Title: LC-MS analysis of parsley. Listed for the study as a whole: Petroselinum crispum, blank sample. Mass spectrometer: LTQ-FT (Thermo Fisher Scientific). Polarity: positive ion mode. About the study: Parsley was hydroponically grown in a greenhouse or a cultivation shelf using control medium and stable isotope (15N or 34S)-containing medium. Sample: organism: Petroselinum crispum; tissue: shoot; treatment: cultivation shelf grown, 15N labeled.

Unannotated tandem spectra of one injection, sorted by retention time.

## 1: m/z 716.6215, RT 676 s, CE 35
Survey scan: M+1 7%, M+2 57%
548.7310 [5]
586.5253 [7]
632.5134 [51]
669.9829 [7]
670.5955 [100]
692.6735 [3]
698.6146 [4]

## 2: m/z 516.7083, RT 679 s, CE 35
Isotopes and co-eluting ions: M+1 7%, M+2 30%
432.8235 [6]
470.6548 [100]

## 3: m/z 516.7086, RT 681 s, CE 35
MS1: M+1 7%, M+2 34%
432.7172 [6]
470.6890 [100]

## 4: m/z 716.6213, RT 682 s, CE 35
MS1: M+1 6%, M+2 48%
548.6234 [4]
586.4196 [9]
632.4942 [47]
670.4865 [100]
698.5626 [3]

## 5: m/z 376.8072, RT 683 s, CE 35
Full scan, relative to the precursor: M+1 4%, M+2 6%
290.8752 [29]
292.7493 [100]
359.0034 [2]

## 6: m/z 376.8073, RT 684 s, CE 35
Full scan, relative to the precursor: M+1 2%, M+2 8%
290.8485 [25]
292.7194 [100]

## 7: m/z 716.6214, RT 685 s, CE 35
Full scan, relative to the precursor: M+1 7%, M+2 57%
544.7853 [2]
546.0933 [2]
547.5173 [3]
548.5970 [6]
586.5470 [7]
632.0886 [13]
632.7206 [48]
670.5406 [100]

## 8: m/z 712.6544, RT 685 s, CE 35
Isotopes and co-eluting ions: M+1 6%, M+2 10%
292.9713 [4]
376.7404 [3]
458.8182 [11]
459.9233 [4]
460.7595 [18]
542.5434 [56]
543.7698 [60]
544.7130 [100]
604.3963 [2]
625.5153 [2]
627.1277 [12]
627.8076 [25]
628.4980 [89]
666.5395 [16]

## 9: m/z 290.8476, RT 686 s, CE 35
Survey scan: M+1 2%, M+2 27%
122.8934 [2]
206.8235 [100]

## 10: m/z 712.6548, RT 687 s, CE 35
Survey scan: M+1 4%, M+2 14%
290.7588 [5]
458.7874 [4]
459.7884 [6]
460.8211 [11]
542.5806 [57]
543.6744 [54]
544.6550 [100]
573.0580 [2]
626.8716 [16]
627.6879 [31]
628.6208 [63]
666.5714 [3]

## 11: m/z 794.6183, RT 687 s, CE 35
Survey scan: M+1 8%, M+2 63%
290.8164 [4]
458.6801 [18]
542.5583 [100]
625.8889 [6]
626.5972 [47]
710.3281 [86]

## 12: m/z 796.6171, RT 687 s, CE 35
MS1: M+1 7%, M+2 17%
290.8203 [4]
459.7634 [7]
460.6745 [14]
542.5063 [55]
543.5549 [23]
544.6230 [94]
625.6625 [2]
626.4042 [22]
627.4174 [25]
628.4658 [57]
710.5828 [24]
711.5867 [70]
712.4763 [100]

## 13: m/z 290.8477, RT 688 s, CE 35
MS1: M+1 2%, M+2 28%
122.9116 [2]
206.8177 [100]

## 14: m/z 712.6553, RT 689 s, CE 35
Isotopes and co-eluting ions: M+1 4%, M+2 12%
290.9451 [6]
458.6516 [11]
542.4924 [35]
543.4449 [40]
544.6019 [100]
576.3888 [3]
626.8001 [11]
627.7847 [27]
628.6196 [41]
666.5266 [3]

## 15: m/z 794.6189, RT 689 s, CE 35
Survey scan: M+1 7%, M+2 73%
290.8220 [3]
542.6028 [100]
624.6220 [3]
625.8889 [8]
626.5034 [49]
708.3936 [2]
709.9398 [30]
710.5485 [72]

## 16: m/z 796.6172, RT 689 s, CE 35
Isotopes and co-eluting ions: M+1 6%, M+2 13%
290.9832 [6]
458.6644 [12]
542.5181 [60]
543.6647 [24]
544.5284 [100]
625.9365 [6]
626.5539 [20]
627.7648 [16]
628.5637 [56]
710.3663 [22]
711.5420 [44]
712.3871 [94]

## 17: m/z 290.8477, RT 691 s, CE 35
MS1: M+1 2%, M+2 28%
122.9349 [2]
206.8067 [100]

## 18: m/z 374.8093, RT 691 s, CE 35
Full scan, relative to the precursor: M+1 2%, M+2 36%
290.7614 [100]

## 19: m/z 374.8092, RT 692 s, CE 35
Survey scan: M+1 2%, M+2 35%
290.7306 [100]

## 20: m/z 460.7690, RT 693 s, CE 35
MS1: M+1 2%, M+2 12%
206.9311 [10]
208.9340 [10]
290.8087 [50]
292.7762 [100]
374.6606 [6]

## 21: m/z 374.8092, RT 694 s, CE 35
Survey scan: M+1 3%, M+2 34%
290.7313 [100]

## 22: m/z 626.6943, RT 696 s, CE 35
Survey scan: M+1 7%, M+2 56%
458.6571 [16]
542.5579 [100]

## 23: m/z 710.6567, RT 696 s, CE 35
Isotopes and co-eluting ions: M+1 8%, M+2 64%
290.8777 [4]
542.5527 [100]
625.5927 [9]
626.6558 [43]

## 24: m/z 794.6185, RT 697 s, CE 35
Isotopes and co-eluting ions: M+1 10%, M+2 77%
290.7560 [3]
542.5087 [100]
625.8932 [7]
626.5533 [45]
710.3096 [85]

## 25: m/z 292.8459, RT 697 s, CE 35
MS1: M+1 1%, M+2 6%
206.8689 [34]
208.7699 [100]

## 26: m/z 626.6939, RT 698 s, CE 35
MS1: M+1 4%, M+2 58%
542.5424 [100]

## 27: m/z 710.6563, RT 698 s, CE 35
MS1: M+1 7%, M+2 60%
290.7801 [4]
458.5204 [17]
542.5227 [100]
624.7300 [2]
625.7347 [15]
626.6630 [44]

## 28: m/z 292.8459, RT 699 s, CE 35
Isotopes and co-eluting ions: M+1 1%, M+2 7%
122.8555 [2]
206.8321 [37]
208.7936 [100]
230.8344 [3]

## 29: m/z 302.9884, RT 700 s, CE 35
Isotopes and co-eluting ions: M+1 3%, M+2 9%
122.8369 [100]
141.1198 [51]
163.0358 [2]
216.9035 [12]
218.9074 [72]
225.2270 [3]
231.0295 [2]
243.0446 [23]
285.1893 [8]

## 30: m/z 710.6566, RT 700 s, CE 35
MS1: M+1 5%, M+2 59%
290.8137 [5]
458.6641 [17]
542.5115 [100]
624.9008 [2]
625.6848 [11]
626.5941 [47]
663.8813 [2]
664.7686 [2]

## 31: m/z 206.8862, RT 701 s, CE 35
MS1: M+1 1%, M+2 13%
131.0633 [5]
149.9684 [5]
161.1252 [6]
162.8156 [100]
177.0494 [27]
189.0611 [29]

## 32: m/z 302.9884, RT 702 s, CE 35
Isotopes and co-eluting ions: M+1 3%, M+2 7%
96.8775 [4]
122.8510 [83]
141.0835 [100]
162.8041 [7]
167.0816 [8]
217.1164 [34]
218.9734 [44]
227.1809 [8]
242.0019 [6]
243.2004 [21]
284.2736 [5]

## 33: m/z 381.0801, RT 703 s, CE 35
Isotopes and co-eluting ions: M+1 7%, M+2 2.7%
193.0798 [35]
194.0200 [18]
195.0598 [39]
208.9879 [24]
211.0363 [29]
212.8455 [6]
224.9974 [31]
225.9553 [14]
227.0545 [55]
232.1956 [16]
233.0117 [100]
296.8168 [72]
335.1152 [8]
363.1720 [44]

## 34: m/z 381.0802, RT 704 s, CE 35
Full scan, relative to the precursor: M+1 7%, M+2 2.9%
193.0560 [44]
193.9158 [6]
195.1140 [9]
208.9635 [28]
211.0338 [8]
224.9881 [12]
225.9684 [4]
226.9969 [36]
232.9434 [100]
241.2021 [4]
261.1306 [4]
296.8198 [14]
320.9557 [6]
363.2055 [51]

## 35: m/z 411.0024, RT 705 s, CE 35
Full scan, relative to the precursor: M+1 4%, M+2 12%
224.1217 [13]
225.0266 [100]

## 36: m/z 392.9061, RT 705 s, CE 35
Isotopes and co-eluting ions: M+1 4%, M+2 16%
206.7889 [2]
223.1179 [3]
224.9903 [25]
245.0737 [12]
248.9315 [9]
308.8358 [100]
346.9052 [8]
375.1004 [2]

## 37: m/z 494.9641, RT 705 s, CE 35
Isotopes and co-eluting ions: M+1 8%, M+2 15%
323.1398 [9]
404.9670 [6]
411.0612 [100]
422.9760 [3]
434.7267 [3]
435.3871 [4]
449.0766 [9]
476.2852 [3]
477.2891 [3]

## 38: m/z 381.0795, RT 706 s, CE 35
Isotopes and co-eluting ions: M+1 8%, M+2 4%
193.0201 [34]
194.1074 [13]
195.0804 [26]
211.0284 [7]
224.9709 [15]
226.0397 [15]
227.0119 [60]
232.9753 [100]
259.0877 [6]
260.9485 [18]
265.0669 [8]
271.2374 [7]
320.9313 [22]
363.1862 [82]

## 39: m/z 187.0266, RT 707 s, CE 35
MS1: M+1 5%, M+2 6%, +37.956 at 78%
168.8834 [100]

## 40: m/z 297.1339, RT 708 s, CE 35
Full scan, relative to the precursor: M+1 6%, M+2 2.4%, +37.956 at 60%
104.9992 [18]
135.1025 [9]
137.0792 [3]
148.9376 [100]
154.8755 [4]
188.8330 [21]
212.1889 [2]
212.9001 [11]
225.0427 [6]
237.0729 [5]
251.0920 [15]
269.1535 [4]
279.0660 [53]
281.0431 [23]

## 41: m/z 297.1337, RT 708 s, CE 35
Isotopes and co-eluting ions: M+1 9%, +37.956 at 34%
105.0215 [7]
121.0420 [3]
135.0355 [9]
148.9985 [100]
160.8735 [11]
188.9217 [10]
237.0697 [21]
243.2427 [3]
249.1643 [3]
251.2281 [11]
261.0818 [26]
268.9085 [3]
279.0591 [72]
281.1570 [55]

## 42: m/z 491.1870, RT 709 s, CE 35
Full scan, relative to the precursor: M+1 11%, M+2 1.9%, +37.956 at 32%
252.8597 [23]
317.0394 [6]
328.7930 [20]
343.2784 [18]
345.1822 [17]
357.0028 [32]
393.3918 [19]
447.2722 [14]
473.0827 [100]

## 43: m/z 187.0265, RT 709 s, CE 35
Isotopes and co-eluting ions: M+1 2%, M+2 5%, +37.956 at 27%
168.9103 [100]

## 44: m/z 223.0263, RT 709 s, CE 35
86.9347 [4]
162.8301 [100]
206.9496 [3]

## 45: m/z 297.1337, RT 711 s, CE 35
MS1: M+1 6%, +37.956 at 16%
104.9507 [26]
116.9323 [3]
130.8900 [4]
135.0934 [6]
148.9398 [100]
188.8810 [4]
237.0182 [24]
250.9264 [2]
261.0053 [9]
279.1098 [31]
281.1259 [33]

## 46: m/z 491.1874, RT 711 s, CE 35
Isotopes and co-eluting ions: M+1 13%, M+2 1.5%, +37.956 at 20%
185.0993 [28]
333.0692 [19]
343.0573 [28]
345.1639 [96]
355.2128 [15]
356.9525 [39]
393.0862 [100]
399.2986 [33]
472.9997 [96]
482.6906 [28]

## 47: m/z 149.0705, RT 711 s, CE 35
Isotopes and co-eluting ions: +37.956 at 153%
102.9921 [4]
130.8602 [100]

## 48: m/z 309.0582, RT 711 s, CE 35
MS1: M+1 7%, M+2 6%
174.9172 [20]
191.0501 [5]
217.1554 [5]
225.0159 [100]
227.2708 [5]
232.8913 [12]
263.0112 [49]
265.0464 [22]
278.1785 [5]
279.0237 [13]
280.9990 [9]
290.1703 [89]
291.1575 [96]
294.1771 [5]

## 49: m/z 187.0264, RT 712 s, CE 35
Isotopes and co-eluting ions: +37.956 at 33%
88.0208 [3]
168.8878 [100]

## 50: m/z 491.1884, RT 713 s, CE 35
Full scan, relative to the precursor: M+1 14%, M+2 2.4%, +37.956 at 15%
149.0247 [67]
185.1706 [31]
260.9608 [14]
272.8799 [12]
340.7503 [18]
345.1393 [18]
357.1979 [30]
393.1312 [20]
400.8105 [22]
433.5115 [11]
445.4530 [14]
473.0709 [100]
473.8991 [23]

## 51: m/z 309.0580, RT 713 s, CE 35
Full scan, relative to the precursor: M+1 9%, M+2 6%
126.9712 [13]
144.1559 [8]
147.0839 [9]
171.1728 [10]
174.8448 [30]
219.1707 [8]
225.0331 [100]
244.9962 [14]
263.0989 [25]
264.7275 [18]
277.9484 [11]
289.1906 [7]
290.1061 [77]
291.0602 [96]

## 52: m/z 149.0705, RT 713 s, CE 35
102.9467 [8]
130.8988 [100]

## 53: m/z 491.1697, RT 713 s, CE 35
148.8873 [100]
296.2470 [8]
299.2285 [13]
315.1193 [12]
344.9364 [19]
393.1339 [33]
404.1100 [9]
431.3762 [10]
473.0596 [49]

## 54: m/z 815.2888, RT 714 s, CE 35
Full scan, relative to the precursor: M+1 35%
311.1169 [8]
325.0858 [100]
343.0524 [4]
486.7891 [80]
487.3950 [8]
490.5547 [4]
503.6914 [5]
543.6575 [13]
635.3289 [4]
666.8398 [6]
679.6644 [7]
716.8152 [14]
724.7612 [5]
797.3300 [10]

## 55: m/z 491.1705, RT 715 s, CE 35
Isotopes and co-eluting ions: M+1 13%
148.9696 [100]
212.9584 [7]
315.1185 [14]
345.2235 [30]
357.0474 [7]
419.0761 [30]
473.0912 [39]

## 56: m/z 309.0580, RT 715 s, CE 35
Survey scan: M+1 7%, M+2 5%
125.8490 [6]
141.0865 [15]
145.0324 [34]
174.8938 [10]
219.2008 [6]
223.2339 [8]
225.0015 [16]
233.0078 [14]
263.0411 [23]
265.1059 [23]
268.0818 [8]
273.2280 [6]
290.1907 [100]
291.1151 [98]

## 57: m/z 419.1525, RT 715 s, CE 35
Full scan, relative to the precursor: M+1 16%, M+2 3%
124.0044 [5]
131.0179 [16]
149.0046 [100]
256.9943 [3]
270.9203 [9]
283.0872 [4]
299.0677 [4]
303.2857 [7]
321.1241 [52]
328.9730 [7]
330.7551 [22]
358.3197 [10]
359.2787 [61]
401.1653 [42]

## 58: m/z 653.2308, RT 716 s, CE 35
306.9736 [5]
310.8459 [48]
324.9316 [100]
343.0106 [7]
444.9996 [3]
448.0993 [3]
449.0564 [5]
473.2307 [7]
486.8550 [23]
505.0123 [18]
517.0880 [3]
554.8033 [31]
617.2040 [5]
635.1144 [15]

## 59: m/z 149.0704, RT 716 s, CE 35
102.9143 [13]
130.9034 [100]

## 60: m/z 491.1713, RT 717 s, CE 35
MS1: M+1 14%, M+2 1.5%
148.9335 [100]
297.2712 [3]
345.2471 [3]
371.0041 [3]
473.0826 [5]

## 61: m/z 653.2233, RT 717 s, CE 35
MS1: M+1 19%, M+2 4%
288.8954 [7]
292.9046 [3]
310.9001 [16]
314.2662 [2]
321.1102 [4]
325.0859 [100]
343.0867 [9]
467.2565 [3]
486.8168 [29]
504.7919 [6]
554.7704 [16]
635.1229 [21]

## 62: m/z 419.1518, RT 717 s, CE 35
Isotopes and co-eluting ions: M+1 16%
130.8723 [7]
148.9768 [100]
257.1005 [3]
321.2076 [10]
330.6697 [4]
358.2981 [6]
359.2293 [16]
400.9237 [15]

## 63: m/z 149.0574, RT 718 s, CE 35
102.9486 [16]
130.9136 [100]

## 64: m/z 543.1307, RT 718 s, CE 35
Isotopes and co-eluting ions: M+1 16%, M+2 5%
272.8807 [8]
291.3110 [6]
297.0842 [8]
339.1746 [8]
363.1664 [85]
381.2530 [100]
393.2262 [9]
394.0914 [7]
395.1840 [41]
407.2748 [16]
444.3408 [10]
445.0289 [55]
483.3290 [30]
524.8779 [25]

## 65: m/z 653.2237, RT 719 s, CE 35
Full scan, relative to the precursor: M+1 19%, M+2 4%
288.9057 [6]
306.9215 [3]
311.0948 [5]
324.9643 [100]
342.9409 [9]
457.0686 [2]
473.2403 [5]
486.8477 [26]
504.8607 [6]
555.1319 [5]
635.1393 [12]

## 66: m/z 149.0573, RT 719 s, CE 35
102.9420 [17]
130.8843 [100]

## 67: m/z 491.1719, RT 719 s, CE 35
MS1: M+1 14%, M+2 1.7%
148.9740 [100]
296.2772 [2]
377.1056 [3]
394.9788 [3]
475.0701 [10]

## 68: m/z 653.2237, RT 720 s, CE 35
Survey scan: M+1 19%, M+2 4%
288.9122 [20]
289.7288 [3]
307.2734 [9]
310.9480 [7]
324.9420 [100]
326.1215 [13]
473.0209 [7]
486.6715 [8]
488.0677 [8]
504.9255 [5]
506.0229 [6]
525.2477 [3]
556.1343 [8]
635.2943 [5]

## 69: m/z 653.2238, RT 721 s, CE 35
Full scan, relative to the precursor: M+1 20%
253.0727 [3]
288.9437 [16]
311.0323 [2]
325.0275 [100]
342.9408 [6]
473.1973 [5]
486.8808 [27]
504.9949 [8]
536.7509 [2]
554.9518 [6]
617.3642 [3]
634.6284 [2]
635.3148 [13]

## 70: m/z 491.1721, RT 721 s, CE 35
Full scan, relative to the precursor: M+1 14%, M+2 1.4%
149.0086 [100]
183.0893 [7]
344.9739 [5]
475.1822 [2]

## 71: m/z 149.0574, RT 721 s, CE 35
102.9603 [19]
130.8842 [100]

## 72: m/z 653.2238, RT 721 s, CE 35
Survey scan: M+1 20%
288.7604 [9]
294.3260 [2]
324.9205 [100]
326.1702 [15]
342.8954 [11]
401.8876 [5]
421.4269 [3]
473.3585 [13]
486.8576 [20]
487.9957 [8]
504.7559 [11]
537.6439 [3]
556.1252 [7]
635.3888 [5]

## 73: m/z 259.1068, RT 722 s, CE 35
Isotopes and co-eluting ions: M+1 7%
104.9496 [100]

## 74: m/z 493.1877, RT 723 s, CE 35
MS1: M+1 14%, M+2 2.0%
148.9893 [100]
182.9624 [8]
345.0512 [6]
475.1413 [4]

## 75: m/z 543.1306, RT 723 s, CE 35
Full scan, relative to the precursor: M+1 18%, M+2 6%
363.1024 [82]
381.1354 [100]
394.2016 [3]
395.0512 [2]
445.2709 [8]
525.2236 [2]

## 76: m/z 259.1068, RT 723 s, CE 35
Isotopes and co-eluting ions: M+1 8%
104.9202 [100]

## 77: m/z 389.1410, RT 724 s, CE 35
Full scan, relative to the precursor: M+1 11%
130.8924 [4]
148.9387 [48]
185.0511 [6]
207.0378 [16]
225.0853 [27]
248.9832 [9]
267.1852 [15]
281.0982 [17]
298.7978 [14]
305.2616 [10]
314.2690 [4]
325.2439 [5]
353.1858 [9]
371.1282 [100]

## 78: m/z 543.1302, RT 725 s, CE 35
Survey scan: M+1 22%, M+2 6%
363.1767 [88]
381.1220 [100]
444.3391 [2]
445.1611 [5]
525.0057 [3]

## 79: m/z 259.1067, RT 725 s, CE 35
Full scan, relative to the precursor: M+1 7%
104.9384 [100]

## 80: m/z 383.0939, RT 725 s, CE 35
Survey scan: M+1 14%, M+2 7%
160.1792 [5]
203.1561 [19]
262.0533 [13]
262.9471 [11]
284.8545 [8]
286.0143 [5]
291.0818 [17]
292.1483 [13]
293.1356 [13]
320.1565 [13]
322.9776 [46]
338.1554 [6]
364.0974 [39]
365.1563 [100]

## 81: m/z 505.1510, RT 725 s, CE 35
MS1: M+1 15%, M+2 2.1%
148.9785 [65]
176.1590 [22]
323.2650 [28]
325.3074 [22]
357.1058 [40]
406.6723 [51]
415.1787 [34]
428.9763 [20]
469.1457 [14]
486.4564 [22]
487.1095 [100]

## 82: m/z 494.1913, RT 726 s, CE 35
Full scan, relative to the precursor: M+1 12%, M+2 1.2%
149.0537 [100]
150.0309 [35]
183.1086 [12]
183.9731 [7]
269.0733 [2]
296.2329 [2]
343.2512 [5]
344.9677 [8]
346.1150 [19]
362.3377 [4]
373.9154 [8]
396.1466 [18]
450.5035 [3]
475.6606 [4]

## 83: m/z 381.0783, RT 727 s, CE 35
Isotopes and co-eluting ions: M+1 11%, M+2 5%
198.9183 [5]
199.8702 [4]
212.1050 [3]
218.8614 [4]
246.9243 [3]
275.1744 [6]
282.2469 [9]
289.1646 [12]
290.1226 [100]
291.1619 [3]
320.9133 [3]
360.0422 [5]
362.2703 [34]
363.2244 [19]

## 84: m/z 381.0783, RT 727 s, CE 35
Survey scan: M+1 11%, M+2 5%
203.0828 [32]
233.0595 [3]
237.2821 [4]
249.2212 [5]
267.3240 [9]
279.0179 [5]
291.1170 [100]
292.1704 [28]
320.0952 [4]
321.2101 [12]
323.2075 [7]
324.0991 [3]
364.2729 [17]
365.1344 [51]

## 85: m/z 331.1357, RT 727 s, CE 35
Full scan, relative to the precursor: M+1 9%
101.9824 [5]
120.9771 [7]
131.0368 [4]
149.0117 [100]
239.9092 [9]
243.2372 [3]
252.9821 [7]
255.1986 [2]
286.2339 [4]

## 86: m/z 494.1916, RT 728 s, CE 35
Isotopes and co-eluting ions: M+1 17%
148.9145 [100]
150.0354 [20]
183.0516 [10]
183.9742 [9]
296.2225 [4]
345.4236 [14]
346.2084 [15]
360.6769 [3]
361.3352 [3]
362.1259 [6]
379.2255 [9]
396.0233 [26]

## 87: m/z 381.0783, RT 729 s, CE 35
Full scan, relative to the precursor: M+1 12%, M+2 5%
144.8815 [3]
147.0811 [3]
183.0099 [6]
248.2061 [3]
258.9263 [3]
265.1739 [5]
275.7533 [6]
282.2880 [5]
283.1349 [3]
289.0175 [4]
290.1441 [100]
323.2519 [4]
344.3707 [6]
361.9872 [7]

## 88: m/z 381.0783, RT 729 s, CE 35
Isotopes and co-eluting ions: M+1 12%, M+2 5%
148.9032 [11]
203.0798 [50]
221.0699 [12]
237.2375 [13]
252.8460 [11]
263.0154 [8]
291.1645 [56]
292.1423 [63]
292.9896 [13]
337.1498 [15]
338.7766 [7]
345.1523 [14]
364.3759 [34]
365.2184 [100]

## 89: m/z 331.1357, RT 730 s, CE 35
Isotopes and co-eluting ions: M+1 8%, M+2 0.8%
130.9857 [6]
149.0237 [100]
211.0919 [5]
229.1759 [2]
239.8454 [6]
268.2787 [4]
313.3346 [10]
321.8467 [2]

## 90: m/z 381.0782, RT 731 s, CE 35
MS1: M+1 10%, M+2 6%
112.9478 [2]
183.0200 [26]
199.0093 [3]
218.8468 [3]
246.9281 [3]
259.0711 [3]
283.2188 [4]
289.1522 [15]
290.1660 [100]
305.0352 [2]
344.9980 [4]
363.4101 [7]

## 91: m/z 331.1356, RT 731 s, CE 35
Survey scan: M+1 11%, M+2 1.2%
130.8928 [6]
148.9902 [100]
168.8863 [2]
210.9667 [4]
231.0526 [6]
234.8285 [2]
240.2012 [2]
241.1597 [3]
243.0135 [3]
259.2597 [2]
265.0584 [4]
269.1657 [3]
286.3019 [3]
